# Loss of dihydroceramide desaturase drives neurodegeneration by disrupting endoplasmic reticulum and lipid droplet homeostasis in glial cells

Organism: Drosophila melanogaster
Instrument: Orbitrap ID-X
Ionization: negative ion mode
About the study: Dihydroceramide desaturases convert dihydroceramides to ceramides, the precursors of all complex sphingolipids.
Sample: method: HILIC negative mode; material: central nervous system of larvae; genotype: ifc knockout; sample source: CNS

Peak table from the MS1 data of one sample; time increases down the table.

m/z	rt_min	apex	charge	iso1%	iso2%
211.931	2.66	1.8e3	-	-	-
96.969	2.69	2.1e4	-	-	-
255.229	2.69	1.7e4	-	-	-
156.041	2.69	8.2e3	-	-	-
137.892	2.69	6.8e3	-	-	-
170.997	2.69	5.4e3	-	-	-
187.097	2.69	5.2e3	-	-	-
169.833	2.69	4.2e3	-	-	-
111.056	2.69	3.6e3	-	-	-
154.025	2.69	3.6e3	-	-	-
187.072	2.69	3.4e3	-	-	-
209.934	2.69	3.4e3	-	-	-
191.020	2.69	3.3e3	-	-	-
144.020	2.69	3.2e3	-	-	-
153.030	2.69	2.9e3	-	-	-
158.036	2.69	2.2e3	-	-	-
77.014	2.69	2.1e3	-	-	-
69.009	2.69	2.0e3	-	-	-
133.051	2.69	1.8e3	-	-	-
135.895	2.73	2.1e4	-	-	-
312.908	2.73	1.7e4	1	28	44
157.052	2.73	1.4e4	-	-	-
293.176	2.73	1.4e4	-	-	-
210.932	2.73	1.4e4	-	-	-
155.046	2.73	7.3e3	-	-	-
171.067	2.73	5.5e3	-	-	-
137.035	2.73	5.3e3	-	-	-
232.925	2.73	4.8e3	-	-	-
88.004	2.73	4.7e3	-	-	-
173.009	2.73	4.4e3	-	-	-
125.900	2.73	4.4e3	-	-	-
162.031	2.73	4.3e3	-	-	-
118.041	2.73	4.1e3	-	-	-
117.030	2.73	3.4e3	-	-	-
275.935	2.73	3.4e3	-	-	-
135.893	2.73	3.2e3	-	-	-
286.912	2.73	3.2e3	-	-	-
440.873	2.73	3.0e3	-	-	-
257.925	2.73	2.9e3	-	-	-
172.028	2.73	2.8e3	-	-	-
356.135	2.73	2.2e3	-	-	-
169.062	2.73	2.0e3	-	-	-
210.052	2.73	1.9e3	-	-	-
138.890	2.73	1.8e3	-	-	-
304.016	2.73	1.8e3	-	-	-
138.031	2.76	1.8e4	-	-	-
332.916	2.76	1.3e4	-	-	-
258.921	2.76	1.2e4	-	-	-
116.035	2.76	7.3e3	-	-	-
331.919	2.76	7.3e3	-	-	-
173.495	2.76	7.0e3	-	-	-
143.035	2.76	5.7e3	-	-	-
125.036	2.76	5.0e3	-	-	-
142.051	2.76	5.0e3	-	-	-
146.046	2.76	4.4e3	-	-	-
311.912	2.76	4.2e3	-	-	-
119.947	2.76	4.2e3	-	-	-
210.983	2.76	4.0e3	-	-	-
122.025	2.76	3.7e3	-	-	-
108.020	2.76	3.6e3	-	-	-
148.051	2.76	3.4e3	-	-	-
246.053	2.76	3.2e3	-	-	-
139.051	2.76	3.0e3	-	-	-
196.062	2.76	3.0e3	-	-	-
93.019	2.76	2.9e3	-	-	-
130.996	2.76	2.6e3	-	-	-
134.036	2.76	2.5e3	-	-	-
153.007	2.76	2.4e3	-	-	-
273.134	2.76	2.1e3	-	-	-
259.921	2.76	2.1e3	-	-	-
178.054	2.76	2.1e3	-	-	-
329.153	2.76	2.1e3	-	-	-
380.906	2.76	1.8e3	-	-	-
176.023	2.76	1.8e3	-	-	-
72.943	2.79	4.8e3	-	-	-
136.893	2.79	4.3e3	-	-	-
128.999	2.79	3.8e3	-	-	-
132.057	2.79	3.1e3	-	-	-
161.046	2.79	2.0e3	-	-	-
231.088	2.79	1.8e3	-	-	-
136.051	2.82	5.9e3	-	-	-
110.940	2.82	4.9e3	-	-	-
96.922	2.82	3.2e3	-	-	-
159.041	2.82	2.0e3	-	-	-
68.996	2.82	1.8e3	-	-	-
108.902	2.82	1.8e3	-	-	-
243.062	2.85	1.5e4	-	-	-
276.932	2.85	1.4e4	-	-	-
208.986	2.85	1.1e4	-	-	-
329.923	2.85	7.9e3	-	-	-
171.067	2.85	5.4e3	-	-	-
116.072	2.85	4.9e3	-	-	-
132.954	2.85	4.5e3	-	-	-
181.052	2.85	4.2e3	-	-	-
171.139	2.85	4.0e3	-	-	-
339.200	2.85	4.0e3	-	-	-
144.057	2.85	3.9e3	-	-	-
306.058	2.85	2.8e3	-	-	-
417.180	2.85	2.7e3	-	-	-
94.005	2.85	2.6e3	-	-	-
